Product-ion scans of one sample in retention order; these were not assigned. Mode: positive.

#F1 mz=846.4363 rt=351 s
281.138 9.7, 331.130 3.5, 415.211 23.8, 416.211 8.1, 437.190 16.0, 438.186 5.3, 439.213 2.9, 449.197 3.9, 807.995 100.0, 808.997 14.1

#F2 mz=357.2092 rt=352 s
176.027 100.0, 177.030 12.9, 178.026 10.3, 200.144 56.0, 214.158 9.5, 258.106 25.1, 276.175 64.9, 277.173 12.2, 278.188 12.4, 357.209 80.9

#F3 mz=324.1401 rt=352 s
205.179 36.0, 227.182 36.3, 240.104 57.4, 240.190 41.6, 243.164 59.3, 258.207 32.3, 275.203 36.3, 281.187 43.1, 322.216 36.3, 322.256 100.0

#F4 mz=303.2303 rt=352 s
193.119 36.7, 197.131 37.7, 199.147 48.9, 201.161 90.6, 221.200 77.0, 240.231 54.6, 243.137 32.7, 255.175 19.3, 257.226 100.0, 258.224 49.5

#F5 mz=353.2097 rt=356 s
197.090 25.5, 227.181 22.5, 245.088 35.1, 255.208 62.6, 273.220 100.0, 274.221 29.5, 305.181 24.8, 313.072 21.5, 335.140 42.3, 353.208 92.4

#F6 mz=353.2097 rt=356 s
199.146 7.6, 212.151 3.6, 245.222 7.3, 246.230 3.9, 255.208 28.2, 256.222 4.9, 273.219 100.0, 274.222 24.5, 319.221 4.6, 353.206 12.4

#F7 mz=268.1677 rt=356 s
205.102 32.4, 208.093 10.7, 215.082 100.0, 216.085 44.7, 219.082 13.8, 219.110 11.1, 229.097 12.6, 230.108 17.1, 233.094 60.5, 234.100 13.9

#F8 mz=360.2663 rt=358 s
200.142 42.3, 201.146 10.3, 214.158 16.2, 276.173 26.0, 277.176 21.8, 278.188 59.6, 279.192 19.2, 313.215 14.2, 358.249 67.1, 360.266 100.0

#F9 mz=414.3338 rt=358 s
187.150 16.1, 243.169 21.3, 245.088 13.8, 337.113 17.9, 355.125 19.1, 373.136 18.2, 391.144 100.0, 409.154 74.9, 410.148 12.4, 414.333 31.8

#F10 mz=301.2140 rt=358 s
183.115 13.8, 197.131 24.1, 199.146 6.4, 210.139 6.6, 211.147 36.5, 253.193 67.5, 254.196 22.4, 268.262 100.0, 269.266 24.1, 282.277 11.4

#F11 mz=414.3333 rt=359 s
187.146 17.9, 225.088 17.5, 247.104 14.9, 285.223 22.2, 337.114 27.4, 355.119 29.1, 373.133 31.5, 377.132 15.3, 391.145 100.0, 409.152 37.6

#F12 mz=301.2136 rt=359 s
197.129 3.3, 210.143 4.0, 211.146 6.2, 211.207 3.0, 253.192 9.4, 254.201 4.5, 268.261 100.0, 269.265 22.1, 282.277 13.2, 283.279 3.9

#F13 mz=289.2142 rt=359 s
171.080 22.1, 185.128 30.3, 213.127 25.2, 213.163 22.8, 214.127 22.9, 215.138 39.8, 224.039 24.6, 225.044 100.0, 229.159 55.6, 246.133 29.5

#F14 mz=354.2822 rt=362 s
193.119 12.8, 219.085 13.4, 225.135 15.1, 245.225 100.0, 256.209 12.9, 257.105 13.2, 273.216 48.9, 291.230 18.1, 319.224 16.6, 339.233 14.0

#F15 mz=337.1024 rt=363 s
184.981 30.2, 222.133 35.3, 225.166 35.3, 237.102 29.6, 245.192 29.3, 248.166 28.7, 254.187 37.7, 271.204 29.9, 278.187 35.0, 337.103 100.0

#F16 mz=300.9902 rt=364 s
165.977 13.2, 167.972 3.4, 201.163 7.1, 240.228 3.2, 255.206 5.4, 257.222 5.8, 268.010 8.0, 268.260 4.4, 269.017 4.1, 300.991 100.0

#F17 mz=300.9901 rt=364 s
165.978 7.8, 167.973 3.1, 201.162 4.9, 240.230 4.2, 255.208 5.3, 257.226 6.2, 268.013 3.7, 268.260 7.2, 269.013 3.4, 300.990 100.0

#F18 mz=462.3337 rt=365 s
244.110 3.6, 257.187 5.1, 265.157 100.0, 266.160 24.2, 267.163 3.2, 343.204 34.8, 344.205 15.4, 356.294 12.5, 357.298 3.8, 462.334 10.9

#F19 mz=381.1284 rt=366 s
191.081 1.5, 217.095 2.4, 229.098 1.6, 244.109 1.8, 281.188 31.2, 282.190 3.7, 315.118 1.4, 362.183 1.9, 379.218 2.7, 381.128 100.0

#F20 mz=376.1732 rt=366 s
215.081 48.7, 217.099 53.4, 225.089 72.7, 234.996 49.5, 237.090 86.3, 244.109 53.7, 258.124 100.0, 276.101 47.3, 357.124 69.5, 374.272 57.0

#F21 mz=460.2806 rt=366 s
224.114 3.1, 236.110 3.2, 265.156 100.0, 266.159 20.8, 267.155 3.1, 343.203 35.2, 344.206 9.4, 356.299 7.7, 376.167 3.5, 377.168 3.8

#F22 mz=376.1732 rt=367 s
215.087 23.1, 225.084 22.6, 234.996 21.5, 245.094 18.8, 245.223 17.7, 259.128 34.1, 272.015 35.9, 281.188 100.0, 305.099 18.0, 317.070 20.1

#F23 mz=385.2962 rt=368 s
193.101 53.2, 205.107 42.2, 219.187 35.7, 225.091 36.3, 255.141 45.7, 265.156 55.7, 283.196 98.6, 284.199 100.0, 343.202 47.6, 369.130 36.0

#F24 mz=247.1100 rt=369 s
203.085 28.2, 204.093 100.0, 215.082 50.2, 216.088 39.8, 217.101 26.0, 229.097 44.8, 231.076 54.0, 232.089 53.6, 245.095 21.2, 247.110 38.5

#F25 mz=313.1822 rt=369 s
172.126 15.6, 197.130 10.7, 211.204 14.4, 242.153 24.9, 242.184 16.3, 268.260 100.0, 269.262 21.7, 282.271 16.3, 283.279 14.4, 294.274 14.5

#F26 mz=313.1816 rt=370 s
177.052 6.5, 185.099 6.3, 196.119 7.8, 242.158 11.5, 242.245 7.1, 268.262 54.5, 269.271 20.1, 270.181 5.3, 282.277 100.0, 283.276 18.5

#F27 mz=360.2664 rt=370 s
200.143 28.4, 214.153 11.7, 229.099 5.3, 259.076 10.3, 259.206 6.1, 276.196 9.1, 278.122 4.9, 278.188 63.0, 279.192 11.9, 360.266 100.0

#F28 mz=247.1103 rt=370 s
202.076 27.2, 203.082 43.4, 204.092 100.0, 205.095 22.4, 215.086 24.8, 219.116 20.8, 231.081 42.3, 232.086 94.3, 232.122 21.1, 247.111 61.0

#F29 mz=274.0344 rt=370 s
167.064 18.6, 167.994 100.0, 168.994 24.0, 178.074 16.8, 228.161 16.8, 232.095 16.2, 241.103 16.8, 242.236 18.8, 248.207 18.8, 257.231 31.4

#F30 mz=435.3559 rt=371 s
206.151 24.1, 237.164 25.2, 244.204 88.9, 255.169 42.2, 272.199 100.0, 273.187 49.8, 289.196 49.1, 335.272 47.1, 352.170 30.5, 435.359 37.6

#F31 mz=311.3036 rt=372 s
166.081 2.4, 171.015 4.3, 209.130 2.4, 221.110 2.5, 242.246 10.5, 249.068 2.5, 268.262 43.6, 269.274 6.2, 282.278 100.0, 283.281 16.6

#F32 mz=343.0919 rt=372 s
183.119 10.2, 201.168 9.5, 228.087 20.1, 229.100 13.8, 260.072 10.3, 261.013 100.0, 263.024 13.1, 264.093 12.2, 280.142 8.8, 308.292 19.4

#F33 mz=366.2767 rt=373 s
203.086 6.6, 205.143 6.1, 219.076 6.1, 228.137 19.5, 244.113 15.2, 283.193 15.8, 284.200 100.0, 285.200 22.3, 364.203 26.1, 366.279 11.1

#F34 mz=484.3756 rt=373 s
173.131 20.9, 174.136 7.0, 255.213 9.6, 327.229 34.5, 328.238 7.4, 344.253 6.3, 384.289 82.0, 385.286 19.7, 428.317 6.2, 484.377 100.0

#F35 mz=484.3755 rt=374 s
173.129 25.9, 255.210 32.2, 266.166 7.7, 281.030 8.6, 298.037 6.0, 327.228 16.1, 384.287 66.7, 385.288 26.7, 428.316 7.9, 484.375 100.0

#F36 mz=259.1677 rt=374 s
181.100 38.7, 183.113 77.4, 185.131 38.4, 199.109 33.1, 211.148 100.0, 213.161 35.6, 214.170 36.0, 217.086 60.5, 223.145 34.3, 259.170 54.7

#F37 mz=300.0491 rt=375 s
211.145 27.8, 213.162 24.6, 221.137 26.7, 225.165 25.3, 249.059 100.0, 253.192 29.4, 266.061 26.0, 282.040 99.5, 283.041 21.6, 298.251 24.6

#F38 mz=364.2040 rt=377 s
217.089 1.8, 218.095 1.2, 228.090 4.1, 229.099 1.2, 230.094 6.5, 244.111 11.9, 245.117 9.2, 246.125 4.7, 286.159 3.7, 364.203 100.0

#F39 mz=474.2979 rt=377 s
265.157 100.0, 266.160 17.2, 343.204 45.0, 344.206 10.1, 430.219 39.8, 431.219 13.2, 432.222 2.6

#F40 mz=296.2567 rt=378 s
191.180 10.3, 193.161 12.3, 196.206 17.1, 206.109 10.6, 207.995 11.0, 226.213 59.8, 232.118 9.8, 253.192 10.9, 264.233 11.7, 296.255 100.0

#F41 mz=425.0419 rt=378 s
196.075 10.0, 230.062 100.0, 231.066 10.5, 351.122 10.9, 352.132 11.5, 369.139 32.2, 387.147 32.0, 405.160 71.1, 406.165 13.3, 423.171 52.5

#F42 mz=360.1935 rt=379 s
202.077 28.1, 215.083 67.6, 216.088 13.3, 217.100 100.0, 218.103 18.2, 232.110 8.7, 233.093 7.7, 243.079 15.5, 260.106 10.3, 278.186 7.9

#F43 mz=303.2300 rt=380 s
185.139 27.7, 201.162 100.0, 215.180 51.3, 227.176 26.4, 241.234 29.8, 255.211 32.5, 257.222 78.0, 259.160 35.1, 288.138 31.3, 301.163 25.3

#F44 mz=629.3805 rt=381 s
187.111 23.9, 269.187 4.8, 270.188 2.1, 271.208 2.3, 273.220 2.9, 315.195 100.0, 316.198 18.5, 317.206 5.8, 337.177 3.2

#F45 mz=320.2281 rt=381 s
191.141 30.8, 199.144 24.4, 235.132 20.8, 254.196 18.4, 255.209 91.1, 257.191 23.6, 272.205 17.5, 273.219 100.0, 274.222 22.3, 301.216 48.6

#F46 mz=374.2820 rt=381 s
187.111 9.3, 200.139 23.5, 214.158 25.2, 255.215 8.8, 290.181 10.2, 292.204 56.4, 293.207 14.6, 315.193 11.4, 372.267 25.1, 374.281 100.0

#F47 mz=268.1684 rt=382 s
182.093 6.6, 194.102 9.4, 210.125 100.0, 211.130 10.1, 215.083 8.3, 225.169 6.6, 231.123 8.3, 231.954 7.1, 252.080 7.7, 268.167 78.1

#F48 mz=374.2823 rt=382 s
200.144 21.2, 214.156 26.1, 215.160 8.2, 228.089 8.2, 228.172 16.5, 229.178 9.8, 292.203 38.5, 293.205 13.2, 372.265 16.5, 374.281 100.0

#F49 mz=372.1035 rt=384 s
175.015 2.1, 238.065 3.1, 248.049 5.4, 266.061 100.0, 267.064 13.5, 268.060 4.8, 292.202 3.6

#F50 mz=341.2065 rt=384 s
181.105 29.1, 185.082 29.3, 212.240 50.9, 243.044 29.5, 251.139 24.3, 251.195 32.9, 338.283 26.1, 339.188 73.9, 339.287 100.0, 341.204 68.2

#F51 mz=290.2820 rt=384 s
175.113 66.6, 189.076 25.7, 198.219 100.0, 199.223 19.1, 203.085 25.7, 215.087 28.7, 229.096 14.7, 231.122 25.7, 243.205 28.3, 290.282 92.1

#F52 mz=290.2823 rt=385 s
175.110 13.0, 189.071 12.7, 193.095 15.1, 198.220 100.0, 199.226 25.1, 215.095 10.4, 217.160 12.0, 261.033 11.0, 288.275 10.2, 290.282 80.1

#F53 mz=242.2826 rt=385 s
182.099 5.8, 195.114 6.5, 215.087 18.2, 225.091 3.1, 227.089 11.7, 228.094 13.5, 229.093 6.0, 242.281 100.0

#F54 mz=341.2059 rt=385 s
197.093 38.1, 212.234 100.0, 241.189 27.9, 255.149 26.3, 260.110 29.8, 260.208 24.8, 282.315 23.5, 327.997 25.2, 339.194 96.3, 339.284 53.1

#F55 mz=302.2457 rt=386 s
190.124 3.2, 192.174 6.7, 205.145 3.6, 220.168 52.2, 221.173 11.5, 244.201 2.9, 246.184 4.1, 255.208 3.4, 287.223 4.2, 302.246 100.0

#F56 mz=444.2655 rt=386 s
244.109 17.5, 246.127 4.6, 360.172 52.6, 361.174 27.3, 362.187 100.0, 363.191 30.7, 364.199 13.6, 419.172 5.4, 442.251 9.2, 444.265 31.9

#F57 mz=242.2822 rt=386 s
180.097 8.0, 189.068 7.9, 199.149 9.0, 214.117 8.9, 226.061 7.2, 226.135 8.8, 228.137 8.3, 229.102 6.6, 231.085 10.2, 242.281 100.0

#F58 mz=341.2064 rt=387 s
197.095 32.7, 212.238 81.4, 213.243 58.6, 251.143 30.1, 303.220 28.0, 322.275 31.4, 328.004 29.0, 339.161 28.8, 339.288 56.8, 341.209 100.0

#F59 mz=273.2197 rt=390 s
167.999 33.8, 171.115 32.4, 185.138 27.0, 195.114 25.1, 197.133 40.0, 199.147 100.0, 212.163 29.9, 213.156 38.5, 245.192 24.7, 255.206 29.1

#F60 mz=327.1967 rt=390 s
183.123 51.9, 185.028 47.1, 185.049 48.1, 195.117 51.0, 207.115 46.6, 214.073 49.0, 231.118 75.3, 251.047 59.7, 270.238 44.7, 308.290 100.0

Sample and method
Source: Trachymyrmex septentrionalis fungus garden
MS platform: maXis
Run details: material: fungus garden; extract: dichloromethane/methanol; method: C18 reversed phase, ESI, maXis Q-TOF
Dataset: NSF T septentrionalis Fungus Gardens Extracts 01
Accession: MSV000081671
